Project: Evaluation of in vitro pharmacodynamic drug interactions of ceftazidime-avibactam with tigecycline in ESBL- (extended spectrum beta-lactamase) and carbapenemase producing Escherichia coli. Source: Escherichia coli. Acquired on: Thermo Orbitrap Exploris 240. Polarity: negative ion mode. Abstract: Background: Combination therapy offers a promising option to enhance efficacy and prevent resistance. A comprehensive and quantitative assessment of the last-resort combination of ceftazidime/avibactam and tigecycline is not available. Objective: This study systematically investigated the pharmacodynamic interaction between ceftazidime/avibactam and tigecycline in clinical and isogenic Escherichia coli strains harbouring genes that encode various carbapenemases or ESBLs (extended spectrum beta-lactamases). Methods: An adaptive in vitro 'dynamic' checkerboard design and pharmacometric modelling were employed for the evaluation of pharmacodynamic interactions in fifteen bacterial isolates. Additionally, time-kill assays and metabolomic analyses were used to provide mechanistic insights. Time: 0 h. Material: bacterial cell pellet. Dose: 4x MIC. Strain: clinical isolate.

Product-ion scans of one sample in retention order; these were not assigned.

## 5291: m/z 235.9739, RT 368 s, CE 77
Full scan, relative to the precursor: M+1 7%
59.0139 [100]
64.9466 [5]
72.9139 [6]
115.8910 [6]
154.0581 [25]
165.1442 [6]
215.2585 [6]

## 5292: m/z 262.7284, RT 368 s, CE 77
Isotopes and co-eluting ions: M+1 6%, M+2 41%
78.9190 [52]
80.9169 [100]
119.7990 [3]
262.7286 [46]

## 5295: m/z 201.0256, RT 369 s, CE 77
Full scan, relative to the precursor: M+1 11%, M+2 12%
59.0139 [100]
157.0360 [7]
201.0258 [8]

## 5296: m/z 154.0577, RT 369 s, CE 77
47.9995 [100]
154.0579 [3]

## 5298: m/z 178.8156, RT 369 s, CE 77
59.0913 [4]
78.9189 [21]
80.9172 [33]
178.8154 [100]

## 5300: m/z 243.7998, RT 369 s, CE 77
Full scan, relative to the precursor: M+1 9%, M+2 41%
59.0139 [5]
61.9885 [100]
241.9137 [3]
243.8009 [4]

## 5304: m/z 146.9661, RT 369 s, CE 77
45.9935 [3]
61.9884 [100]

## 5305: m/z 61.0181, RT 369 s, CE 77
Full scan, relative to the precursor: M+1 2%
61.0181 [100]

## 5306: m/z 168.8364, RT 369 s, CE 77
41.1164 [6]
45.1332 [7]
51.1528 [6]
81.1287 [6]
107.6686 [6]
159.4489 [7]
168.8364 [100]

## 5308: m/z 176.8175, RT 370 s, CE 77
78.9190 [61]
95.1341 [9]
166.0144 [7]
176.8168 [100]

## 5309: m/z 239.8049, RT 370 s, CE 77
59.9448 [5]
61.9884 [100]
154.0224 [4]
202.9168 [4]
239.8039 [5]

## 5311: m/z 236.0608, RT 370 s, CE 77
59.0139 [100]
69.9917 [5]
154.0585 [28]
192.1140 [5]

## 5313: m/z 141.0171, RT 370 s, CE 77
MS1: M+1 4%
59.0139 [100]

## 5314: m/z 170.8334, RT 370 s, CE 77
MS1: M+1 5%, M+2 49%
120.9886 [3]
152.8544 [3]
154.0677 [3]
170.8335 [100]

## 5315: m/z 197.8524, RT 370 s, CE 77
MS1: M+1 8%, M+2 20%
54.0526 [3]
61.9884 [100]
146.8835 [3]
192.1301 [3]

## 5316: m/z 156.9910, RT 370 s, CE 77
43.5891 [5]
43.7446 [5]
44.7644 [5]
57.6267 [5]
59.0139 [100]

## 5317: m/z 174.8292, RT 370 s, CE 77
43.9940 [10]
61.5253 [12]
65.6082 [11]
69.6528 [10]
81.6560 [14]
90.7880 [9]
110.9589 [12]
117.1681 [9]
174.8287 [100]

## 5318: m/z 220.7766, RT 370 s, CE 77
78.9190 [46]
80.9170 [100]
145.1081 [5]

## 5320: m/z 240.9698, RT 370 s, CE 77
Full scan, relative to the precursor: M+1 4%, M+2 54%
59.0139 [100]
61.9886 [14]
63.9193 [8]
80.9169 [9]
134.9918 [8]

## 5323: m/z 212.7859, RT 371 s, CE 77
78.9190 [100]
212.7858 [26]

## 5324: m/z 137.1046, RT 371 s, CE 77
54.9988 [1]
77.0884 [1]
93.0349 [2]
94.9808 [1]
137.1047 [100]

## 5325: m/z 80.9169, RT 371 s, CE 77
80.9170 [100]

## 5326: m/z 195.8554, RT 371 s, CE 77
61.8837 [5]
61.9884 [100]
84.7849 [5]
97.1285 [4]
104.0447 [3]

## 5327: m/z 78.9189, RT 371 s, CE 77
43.4754 [3]
67.2238 [3]
70.9058 [3]
74.8598 [3]
78.9190 [100]

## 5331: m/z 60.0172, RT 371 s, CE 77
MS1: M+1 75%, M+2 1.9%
60.0173 [100]

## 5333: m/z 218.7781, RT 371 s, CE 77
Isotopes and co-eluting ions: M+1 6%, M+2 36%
58.9605 [2]
78.9190 [37]
80.9169 [100]
218.7785 [41]

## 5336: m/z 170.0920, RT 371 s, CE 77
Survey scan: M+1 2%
72.0093 [56]
80.9179 [14]
109.0762 [21]
153.0658 [100]
170.0922 [65]

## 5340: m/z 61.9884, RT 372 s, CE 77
45.9935 [7]
61.9885 [100]

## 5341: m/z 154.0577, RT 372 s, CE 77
47.9995 [100]
154.0578 [3]

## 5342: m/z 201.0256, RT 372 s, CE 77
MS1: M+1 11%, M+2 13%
59.0139 [100]
157.0356 [6]
201.0260 [7]

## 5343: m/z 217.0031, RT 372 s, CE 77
59.0139 [96]
78.9190 [68]
80.9169 [100]
174.9926 [26]
217.0023 [8]

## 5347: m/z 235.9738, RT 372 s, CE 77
53.0447 [6]
59.0139 [100]
72.0648 [6]
105.0515 [8]
152.8762 [6]
154.0576 [35]

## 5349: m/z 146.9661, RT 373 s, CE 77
45.9936 [3]
61.9885 [100]

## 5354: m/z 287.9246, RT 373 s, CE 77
59.0142 [17]
61.9888 [18]
154.0582 [50]
251.9486 [100]

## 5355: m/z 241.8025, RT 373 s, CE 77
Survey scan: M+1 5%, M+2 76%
61.9885 [100]
112.0109 [7]
133.0324 [8]
138.1988 [6]

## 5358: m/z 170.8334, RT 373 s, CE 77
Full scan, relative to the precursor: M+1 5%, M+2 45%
45.5126 [2]
85.2923 [2]
137.0019 [2]
170.8335 [100]

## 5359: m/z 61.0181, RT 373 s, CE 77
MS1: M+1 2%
61.0182 [100]

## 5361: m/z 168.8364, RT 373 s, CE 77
50.5855 [3]
55.6443 [3]
60.1575 [4]
63.5789 [3]
142.8344 [3]
146.4164 [4]
168.8365 [100]

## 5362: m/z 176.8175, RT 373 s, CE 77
41.4232 [11]
42.9313 [12]
65.6207 [13]
78.9190 [70]
93.7431 [13]
110.2728 [11]
176.8158 [100]

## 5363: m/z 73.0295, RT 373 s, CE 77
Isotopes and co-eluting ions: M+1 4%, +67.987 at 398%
57.4263 [6]
73.0296 [100]
